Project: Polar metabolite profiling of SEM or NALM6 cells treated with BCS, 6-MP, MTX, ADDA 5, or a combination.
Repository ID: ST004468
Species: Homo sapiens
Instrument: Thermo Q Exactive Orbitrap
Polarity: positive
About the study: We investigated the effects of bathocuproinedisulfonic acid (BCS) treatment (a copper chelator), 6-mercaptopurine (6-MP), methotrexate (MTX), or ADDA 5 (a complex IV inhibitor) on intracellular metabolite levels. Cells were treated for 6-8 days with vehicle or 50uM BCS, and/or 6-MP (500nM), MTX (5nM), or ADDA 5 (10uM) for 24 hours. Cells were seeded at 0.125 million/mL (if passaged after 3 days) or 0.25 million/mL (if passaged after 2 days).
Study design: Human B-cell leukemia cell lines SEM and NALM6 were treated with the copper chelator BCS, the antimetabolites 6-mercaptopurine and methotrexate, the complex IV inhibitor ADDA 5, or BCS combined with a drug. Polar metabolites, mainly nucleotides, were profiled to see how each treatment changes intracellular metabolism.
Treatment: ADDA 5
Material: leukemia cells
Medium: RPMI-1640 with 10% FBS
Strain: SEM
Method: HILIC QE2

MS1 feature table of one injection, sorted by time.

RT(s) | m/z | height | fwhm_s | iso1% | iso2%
365 | 314.134 | 1.0e5 | 10 | - | -
367 | 173.056 | 7.8e5 | 30 | - | -
367 | 299.123 | 4.1e5 | 25 | - | -
367 | 277.102 | 4.1e5 | 23 | - | -
367 | 125.023 | 2.0e5 | 29 | - | -
367 | 251.102 | 2.0e5 | 23 | - | -
367 | 201.051 | 1.6e5 | 22 | - | -
367 | 300.064 | 1.6e5 | 36 | - | -
367 | 130.061 | 1.3e5 | 45 | - | -
367 | 185.045 | 1.1e5 | 20 | - | -
367 | 116.071 | 1.1e5 | 36 | - | -
367 | 197.045 | 9.2e4 | 17 | - | -
368 | 275.123 | 4.3e5 | 64 | - | -
368 | 391.134 | 1.5e5 | 41 | - | -
369 | 198.104 | 4.0e5 | 17 | - | -
369 | 434.934 | 3.5e5 | 84 | - | -
369 | 166.071 | 2.8e5 | 70 | - | -
369 | 118.065 | 2.3e5 | 26 | - | -
369 | 144.081 | 2.0e5 | 22 | - | -
369 | 198.076 | 1.9e5 | 32 | - | -
369 | 190.050 | 1.9e5 | 167 | - | -
369 | 159.092 | 1.8e5 | 17 | - | -
369 | 317.134 | 1.6e5 | 32 | - | -
369 | 155.034 | 1.4e5 | 61 | - | -
369 | 143.034 | 1.4e5 | 41 | - | -
369 | 281.112 | 1.2e5 | 9 | - | -
369 | 211.169 | 1.1e5 | 25 | - | -
369 | 296.123 | 1.1e5 | 48 | - | -
371 | 183.076 | 9.1e5 | 39 | 13 | -
371 | 155.090 | 2.3e5 | 16 | - | -
371 | 126.092 | 1.3e5 | 17 | - | -
371 | 164.143 | 1.2e5 | 12 | - | -
371 | 154.114 | 1.1e5 | 13 | - | -
371 | 208.170 | 1.0e5 | 26 | - | -
371 | 302.086 | 9.3e4 | 23 | - | -
372 | 131.082 | 8.7e5 | 45 | - | -
372 | 516.037 | 5.2e5 | 31 | 25 | -
372 | 556.032 | 2.8e5 | 20 | - | -
372 | 202.082 | 2.2e5 | 16 | - | -
372 | 137.035 | 2.0e5 | 25 | - | -
372 | 206.066 | 1.9e5 | 45 | - | -
372 | 132.081 | 1.5e5 | 17 | - | -
372 | 404.981 | 1.4e5 | 48 | - | -
372 | 362.127 | 1.2e5 | 41 | - | -
372 | 161.096 | 1.1e5 | 80 | - | -
372 | 123.100 | 9.3e4 | 29 | - | -
372 | 370.124 | 8.8e4 | 10 | - | -
374 | 156.067 | 3.8e5 | 12 | - | -
374 | 146.060 | 3.1e5 | 20 | - | -
374 | 210.061 | 2.4e5 | 29 | - | -
374 | 113.071 | 2.1e5 | 44 | - | -
374 | 215.131 | 2.0e5 | 19 | - | -
374 | 680.478 | 1.7e5 | 60 | - | -
374 | 167.045 | 1.6e5 | 38 | - | -
374 | 158.076 | 1.3e5 | 15 | - | -
374 | 102.051 | 1.3e5 | 29 | - | -
374 | 391.043 | 1.3e5 | 15 | - | -
374 | 180.066 | 1.1e5 | 19 | - | -
375 | 199.071 | 3.6e5 | 39 | - | -
375 | 176.092 | 3.3e5 | 23 | - | -
375 | 169.125 | 1.2e5 | 10 | - | -
375 | 170.060 | 1.1e5 | 10 | - | -
375 | 193.159 | 1.1e5 | 106 | - | -
375 | 120.070 | 1.1e5 | 9 | - | -
375 | 336.325 | 9.6e4 | 60 | - | -
377 | 460.042 | 6.7e5 | 41 | - | -
377 | 140.044 | 5.4e5 | 17 | - | -
377 | 137.045 | 4.7e5 | 17 | - | -
377 | 157.072 | 2.1e5 | 19 | - | -
377 | 131.034 | 2.0e5 | 35 | - | -
377 | 155.075 | 1.8e5 | 17 | - | -
377 | 360.072 | 1.2e5 | 15 | - | -
377 | 204.100 | 1.2e5 | 19 | - | -
377 | 281.139 | 1.0e5 | 54 | - | -
377 | 173.045 | 8.8e4 | 23 | - | -
378 | 107.065 | 3.0e5 | 17 | - | -
378 | 494.123 | 2.7e5 | 42 | - | -
378 | 292.113 | 2.3e5 | 52 | - | -
378 | 239.148 | 1.5e5 | 92 | - | -
378 | 332.117 | 1.3e5 | 47 | - | -
378 | 305.134 | 1.1e5 | 50 | - | -
378 | 172.108 | 8.9e4 | 6 | - | -
380 | 370.273 | 1.1e6 | 12 | - | -
380 | 283.092 | 3.4e5 | 20 | - | -
380 | 135.028 | 2.2e5 | 20 | - | -
380 | 264.107 | 2.0e5 | 53 | - | -
380 | 810.599 | 2.0e5 | 38 | - | -
380 | 227.183 | 1.6e5 | 82 | - | -
380 | 732.552 | 1.5e5 | 26 | - | -
380 | 734.566 | 1.4e5 | 16 | - | -
380 | 111.059 | 1.3e5 | 15 | - | -
380 | 375.103 | 1.3e5 | 57 | - | -
380 | 123.040 | 1.2e5 | 67 | - | -
380 | 506.257 | 1.2e5 | 28 | - | -
380 | 796.619 | 1.2e5 | 32 | - | -
380 | 172.133 | 1.2e5 | 85 | - | -
380 | 664.456 | 1.2e5 | 48 | - | -
380 | 256.263 | 8.5e4 | 39 | - | -
381 | 72.044 | 7.9e5 | 36 | - | -
381 | 138.076 | 6.3e5 | 33 | - | -
381 | 273.108 | 3.0e5 | 29 | - | -
381 | 320.078 | 1.9e5 | 36 | - | -
381 | 218.085 | 1.4e5 | 32 | - | -
381 | 122.070 | 1.4e5 | 23 | - | -
381 | 120.061 | 1.1e5 | 29 | - | -
381 | 338.088 | 1.0e5 | 12 | - | -
381 | 108.060 | 9.5e4 | 10 | - | -
383 | 119.082 | 8.1e5 | 35 | - | -
383 | 74.060 | 3.9e5 | 33 | - | -
383 | 103.052 | 1.7e5 | 22 | - | -
383 | 185.045 | 1.3e5 | 38 | - | -
383 | 297.134 | 1.2e5 | 73 | - | -
383 | 362.108 | 1.0e5 | 35 | - | -
384 | 134.118 | 1.5e5 | 22 | - | -
384 | 120.070 | 1.4e5 | 17 | - | -
384 | 327.008 | 1.3e5 | 19 | - | -
385 | 143.082 | 1.1e6 | 39 | - | -
385 | 317.097 | 9.6e5 | 34 | - | -
385 | 121.069 | 8.7e5 | 35 | - | -
385 | 438.123 | 6.5e5 | 26 | 19 | -
385 | 102.057 | 2.9e5 | 34 | - | -
385 | 255.097 | 2.5e5 | 70 | - | -
385 | 102.051 | 2.2e5 | 20 | - | -
385 | 112.051 | 1.8e5 | 20 | - | -
385 | 557.118 | 1.7e5 | 28 | - | -
385 | 230.102 | 1.0e5 | 16 | - | -
387 | 446.112 | 2.8e5 | 60 | - | -
387 | 142.063 | 1.3e5 | 12 | - | -
387 | 229.199 | 1.2e5 | 83 | - | -
387 | 172.116 | 1.1e5 | 64 | - | -
387 | 342.060 | 1.1e5 | 17 | - | -
387 | 147.080 | 9.3e4 | 35 | - | -
387 | 408.113 | 9.2e4 | 41 | - | -
388 | 123.055 | 1.1e6 | 20 | - | -
388 | 331.113 | 6.9e5 | 95 | - | -
388 | 373.280 | 1.3e5 | 22 | - | -
388 | 196.072 | 1.2e5 | 10 | - | -
388 | 237.087 | 1.2e5 | 74 | - | -
388 | 562.077 | 9.5e4 | 34 | - | -
390 | 111.055 | 6.8e5 | 19 | - | -
390 | 837.916 | 2.4e5 | 45 | - | -
390 | 437.079 | 2.2e5 | 42 | - | -
390 | 630.048 | 1.5e5 | 51 | - | -
390 | 167.034 | 1.5e5 | 79 | - | -
390 | 314.087 | 1.3e5 | 25 | - | -
390 | 318.101 | 1.1e5 | 40 | - | -
390 | 142.098 | 1.1e5 | 31 | - | -
390 | 139.039 | 9.5e4 | 29 | - | -
390 | 316.064 | 9.1e4 | 13 | - | -
390 | 268.129 | 8.5e4 | 23 | - | -
391 | 189.087 | 8.8e5 | 26 | - | -
391 | 212.055 | 6.4e5 | 35 | - | -
391 | 341.047 | 3.1e5 | 39 | - | -
391 | 379.134 | 8.7e4 | 12 | - | -
393 | 233.077 | 9.0e5 | 31 | - | -
393 | 165.087 | 8.2e5 | 10 | - | -
393 | 293.097 | 6.4e5 | 6 | - | -
393 | 178.050 | 3.1e5 | 28 | - | -
393 | 366.075 | 2.1e5 | 95 | - | -
393 | 240.050 | 1.7e5 | 39 | - | -
393 | 194.045 | 1.6e5 | 44 | - | -
393 | 101.071 | 1.4e5 | 69 | - | -
393 | 498.135 | 9.2e4 | 18 | - | -
394 | 233.085 | 4.7e5 | 32 | - | -
394 | 197.045 | 2.3e5 | 28 | - | -
394 | 102.059 | 1.7e5 | 19 | - | -
394 | 304.113 | 1.6e5 | 61 | - | -
394 | 140.071 | 1.2e5 | 57 | - | -
396 | 225.087 | 1.1e6 | 23 | 12 | -
396 | 215.074 | 3.2e5 | 29 | - | -
396 | 461.045 | 1.5e5 | 39 | - | -
396 | 254.064 | 1.3e5 | 54 | - | -
397 | 128.143 | 1.2e5 | 41 | - | -
399 | 177.087 | 3.3e5 | 18 | - | -
399 | 349.123 | 2.5e5 | 28 | - | -
399 | 482.123 | 1.7e5 | 19 | - | -
399 | 102.128 | 1.4e5 | 26 | - | -
400 | 152.057 | 1.1e6 | 16 | - | -
400 | 187.071 | 5.1e5 | 29 | - | -
400 | 467.090 | 2.2e5 | 37 | - | -
400 | 345.086 | 1.6e5 | 47 | - | -
400 | 194.085 | 1.1e5 | 75 | - | -
400 | 367.077 | 8.8e4 | 13 | - | -
400 | 261.071 | 8.6e4 | 13 | - | -
402 | 178.123 | 4.2e5 | 26 | - | -
402 | 218.066 | 4.0e5 | 21 | - | -
402 | 180.050 | 1.8e5 | 15 | - | -
402 | 282.119 | 1.4e5 | 18 | - | -
402 | 212.164 | 1.0e5 | 77 | - | -
403 | 146.045 | 9.4e5 | 18 | - | -
403 | 836.913 | 5.8e5 | 51 | - | -
403 | 234.077 | 2.9e5 | 57 | - | -
403 | 201.051 | 1.9e5 | 18 | - | -
403 | 130.086 | 9.3e4 | 35 | - | -
404 | 838.911 | 1.6e5 | 41 | - | -
404 | 852.887 | 1.2e5 | 37 | - | -
406 | 202.119 | 6.6e5 | 34 | - | -
406 | 203.139 | 5.5e5 | 19 | - | -
406 | 128.034 | 2.7e5 | 26 | - | -
406 | 370.273 | 1.4e5 | 22 | - | -
406 | 202.082 | 9.5e4 | 12 | - | -
407 | 287.123 | 1.6e5 | 35 | - | -
407 | 209.077 | 1.4e5 | 44 | - | -
407 | 522.081 | 1.1e5 | 23 | - | -
407 | 441.946 | 9.3e4 | 31 | - | -
407 | 284.075 | 8.8e4 | 24 | - | -
407 | 173.165 | 8.8e4 | 7 | - | -
409 | 129.102 | 2.3e5 | 19 | - | -
409 | 276.107 | 1.9e5 | 18 | - | -
409 | 252.047 | 1.8e5 | 38 | - | -
409 | 150.076 | 1.4e5 | 24 | - | -
409 | 538.113 | 1.0e5 | 28 | - | -
409 | 330.080 | 8.8e4 | 18 | - | -
410 | 232.043 | 3.1e5 | 32 | - | -
410 | 214.032 | 2.6e5 | 26 | - | -
410 | 188.055 | 2.6e5 | 21 | - | -
410 | 200.103 | 1.9e5 | 73 | - | -
410 | 246.108 | 1.9e5 | 21 | - | -
410 | 127.039 | 1.3e5 | 25 | - | -
410 | 329.004 | 8.7e4 | 31 | - | -
412 | 134.081 | 4.3e5 | 18 | - | -
412 | 410.101 | 3.9e5 | 25 | - | -
412 | 132.066 | 2.4e5 | 37 | - | -
412 | 804.942 | 1.9e5 | 29 | - | -
413 | 278.087 | 8.5e5 | 21 | 11 | -
413 | 182.045 | 6.0e5 | 18 | - | -
413 | 260.076 | 5.7e5 | 21 | 13 | -
413 | 244.093 | 3.1e5 | 67 | - | -
413 | 246.097 | 1.8e5 | 83 | - | -
413 | 170.045 | 1.7e5 | 25 | - | -
413 | 260.020 | 1.4e5 | 19 | - | -
413 | 260.124 | 1.3e5 | 34 | - | -
413 | 721.505 | 1.1e5 | 75 | - | -
415 | 161.092 | 4.2e5 | 31 | - | -
415 | 200.055 | 2.9e5 | 19 | - | -
415 | 444.379 | 1.3e5 | 75 | - | -
415 | 120.060 | 1.1e5 | 19 | - | -
416 | 165.087 | 6.8e5 | 9 | - | -
416 | 263.087 | 4.6e5 | 7 | - | -
416 | 292.113 | 2.3e5 | 13 | - | -
416 | 192.106 | 1.1e5 | 10 | - | -
416 | 550.076 | 1.1e5 | 19 | - | -
418 | 172.108 | 9.9e4 | 18 | - | -
418 | 316.042 | 8.8e4 | 12 | - | -
419 | 124.087 | 2.4e5 | 28 | - | -
419 | 113.107 | 1.4e5 | 15 | - | -
419 | 224.055 | 8.6e4 | 37 | - | -
421 | 100.112 | 8.4e5 | 107 | - | -
421 | 194.118 | 1.3e5 | 92 | - | -
421 | 381.150 | 1.2e5 | 16 | - | -
421 | 270.058 | 9.3e4 | 9 | - | -
421 | 168.077 | 8.6e4 | 12 | - | -
422 | 72.081 | 5.1e5 | 21 | - | -
422 | 244.079 | 4.6e5 | 19 | - | -
422 | 440.942 | 4.3e5 | 47 | - | -
422 | 408.971 | 1.7e5 | 27 | - | -
422 | 320.078 | 1.3e5 | 19 | - | -
422 | 310.123 | 9.0e4 | 9 | - | -
422 | 349.064 | 8.8e4 | 9 | - | -
424 | 85.028 | 3.4e5 | 44 | - | -
424 | 120.061 | 2.4e5 | 7 | - | -
424 | 132.095 | 2.2e5 | 15 | - | -
424 | 413.140 | 2.1e5 | 12 | - | -
424 | 367.134 | 1.7e5 | 15 | - | -
424 | 120.069 | 1.6e5 | 10 | - | -
424 | 224.039 | 1.5e5 | 15 | - | -
424 | 146.062 | 9.7e4 | 9 | - | -
425 | 299.086 | 3.5e5 | 29 | - | -
425 | 146.165 | 3.3e5 | 16 | - | -
425 | 353.097 | 2.3e5 | 32 | - | -
425 | 396.160 | 1.6e5 | 10 | - | -
425 | 173.201 | 1.4e5 | 25 | - | -
425 | 196.108 | 1.3e5 | 19 | - | -
427 | 103.039 | 1.0e6 | 25 | - | -
427 | 196.027 | 3.0e5 | 19 | - | -
427 | 309.069 | 2.8e5 | 10 | - | -
427 | 393.150 | 2.6e5 | 18 | - | -
427 | 247.109 | 1.7e5 | 12 | - | -
427 | 123.097 | 1.5e5 | 15 | - | -
428 | 295.053 | 1.0e6 | 9 | 11 | -
428 | 206.077 | 2.6e5 | 18 | - | -
428 | 167.048 | 2.5e5 | 19 | - | -
428 | 383.101 | 2.3e5 | 16 | - | -
428 | 577.068 | 9.1e4 | 18 | - | -
430 | 166.097 | 1.0e6 | 18 | - | -
430 | 160.133 | 4.5e5 | 21 | - | -
430 | 120.062 | 2.4e5 | 13 | - | -
430 | 180.113 | 2.4e5 | 23 | - | -
430 | 124.024 | 2.3e5 | 31 | - | -
430 | 205.191 | 2.2e5 | 18 | - | -
430 | 363.139 | 1.6e5 | 7 | - | -
431 | 409.085 | 7.0e5 | 15 | - | -
431 | 521.097 | 3.7e5 | 16 | - | -
431 | 504.071 | 3.1e5 | 10 | - | -
431 | 205.118 | 2.8e5 | 10 | - | -
431 | 267.097 | 2.7e5 | 15 | - | -
431 | 327.118 | 2.7e5 | 35 | - | -
431 | 339.129 | 2.6e5 | 34 | - | -
431 | 323.087 | 2.6e5 | 10 | - | -
431 | 342.129 | 2.0e5 | 25 | - | -
431 | 411.150 | 1.8e5 | 9 | - | -
432 | 361.123 | 1.0e6 | 12 | - | -
432 | 297.069 | 9.7e5 | 13 | - | -
432 | 386.119 | 9.6e5 | 9 | - | -
432 | 243.097 | 9.0e5 | 15 | - | -
432 | 286.103 | 8.3e5 | 9 | - | -
432 | 137.071 | 7.2e5 | 56 | - | -
432 | 340.113 | 5.9e5 | 12 | - | -
432 | 242.113 | 5.8e5 | 10 | - | -
432 | 441.161 | 5.6e5 | 12 | - | -
432 | 325.064 | 5.6e5 | 12 | - | -
432 | 453.161 | 5.4e5 | 10 | - | -
432 | 357.092 | 5.2e5 | 12 | - | -
432 | 308.097 | 4.7e5 | 12 | - | -
432 | 315.118 | 4.2e5 | 12 | - | -
432 | 296.087 | 3.7e5 | 9 | - | -
432 | 423.150 | 3.4e5 | 13 | - | -
432 | 268.092 | 3.4e5 | 13 | - | -
432 | 388.134 | 3.2e5 | 13 | - | -
432 | 143.045 | 3.2e5 | 10 | - | -
432 | 327.082 | 3.0e5 | 25 | - | -
432 | 317.086 | 2.8e5 | 9 | - | -
432 | 224.103 | 2.6e5 | 29 | - | -
432 | 350.059 | 2.6e5 | 12 | - | -
432 | 116.062 | 2.6e5 | 15 | - | -
432 | 455.090 | 2.6e5 | 15 | - | -
432 | 177.066 | 2.6e5 | 12 | - | -
432 | 116.103 | 2.5e5 | 16 | - | -
432 | 370.123 | 2.5e5 | 15 | - | -
432 | 447.136 | 2.3e5 | 7 | - | -
432 | 443.140 | 2.3e5 | 7 | - | -
432 | 228.098 | 2.2e5 | 20 | - | -
432 | 311.108 | 2.1e5 | 10 | - | -
432 | 187.108 | 2.1e5 | 9 | - | -
432 | 268.129 | 1.9e5 | 28 | - | -
432 | 535.113 | 1.9e5 | 7 | - | -
432 | 314.134 | 1.7e5 | 18 | - | -
432 | 360.139 | 1.6e5 | 22 | - | -
432 | 507.135 | 1.3e5 | 7 | - | -
434 | 121.040 | 1.1e6 | 9 | - | -
434 | 149.071 | 1.0e6 | 13 | - | -
434 | 305.097 | 1.0e6 | 10 | - | -
434 | 227.066 | 9.4e5 | 10 | - | -
434 | 259.092 | 9.1e5 | 34 | - | -
434 | 385.087 | 8.5e5 | 12 | 23 | -
434 | 417.113 | 7.8e5 | 12 | - | -
434 | 328.077 | 7.8e5 | 9 | - | -
434 | 341.097 | 7.0e5 | 10 | - | -
434 | 186.040 | 6.9e5 | 12 | - | -
434 | 125.071 | 6.7e5 | 105 | - | -
434 | 313.066 | 6.2e5 | 10 | - | -
434 | 310.066 | 6.0e5 | 9 | - | -
434 | 329.097 | 5.9e5 | 16 | - | -
434 | 201.051 | 5.4e5 | 10 | - | -
434 | 415.080 | 5.3e5 | 12 | - | -
434 | 253.082 | 4.9e5 | 13 | - | -
434 | 261.144 | 4.9e5 | 9 | - | -
434 | 369.092 | 4.4e5 | 9 | - | -
434 | 297.107 | 4.4e5 | 9 | - | -
434 | 470.140 | 4.4e5 | 12 | - | -
434 | 316.113 | 4.4e5 | 9 | - | -
434 | 298.053 | 4.4e5 | 12 | - | -
434 | 190.107 | 4.3e5 | 13 | - | -
434 | 457.064 | 4.1e5 | 9 | - | -
434 | 325.103 | 3.9e5 | 10 | - | -
434 | 328.113 | 3.9e5 | 12 | - | -
434 | 241.154 | 3.9e5 | 20 | - | -
434 | 468.123 | 3.9e5 | 10 | - | -
434 | 125.035 | 3.8e5 | 9 | - | -
434 | 515.060 | 3.8e5 | 9 | - | -
434 | 111.055 | 3.8e5 | 13 | - | -
434 | 272.087 | 3.6e5 | 15 | - | -
434 | 345.092 | 3.3e5 | 7 | - | -
434 | 413.082 | 3.1e5 | 9 | - | -
434 | 482.086 | 3.1e5 | 10 | - | -
434 | 511.131 | 3.1e5 | 12 | - | -
434 | 223.071 | 3.0e5 | 15 | - | -
434 | 227.102 | 2.9e5 | 13 | - | -
434 | 367.058 | 2.8e5 | 12 | - | -
434 | 398.118 | 2.8e5 | 10 | - | -
434 | 523.130 | 2.7e5 | 6 | - | -
434 | 416.129 | 2.7e5 | 12 | - | -
434 | 256.081 | 2.6e5 | 10 | - | -
434 | 401.082 | 2.5e5 | 9 | - | -
434 | 314.098 | 2.4e5 | 7 | - | -
434 | 346.124 | 2.4e5 | 10 | - | -
434 | 150.055 | 2.4e5 | 12 | - | -
434 | 424.080 | 2.4e5 | 12 | - | -
434 | 414.113 | 2.3e5 | 15 | - | -
434 | 371.108 | 2.3e5 | 26 | - | -
434 | 151.087 | 2.2e5 | 15 | - | -
434 | 258.108 | 2.2e5 | 12 | - | -
434 | 217.118 | 2.1e5 | 10 | - | -
434 | 300.118 | 2.0e5 | 9 | - | -
434 | 400.080 | 2.0e5 | 7 | - | -
434 | 209.092 | 1.9e5 | 7 | - | -
434 | 476.036 | 1.9e5 | 7 | - | -
434 | 539.108 | 1.9e5 | 7 | - | -
434 | 540.091 | 1.9e5 | 6 | - | -
434 | 559.997 | 1.9e5 | 6 | - | -
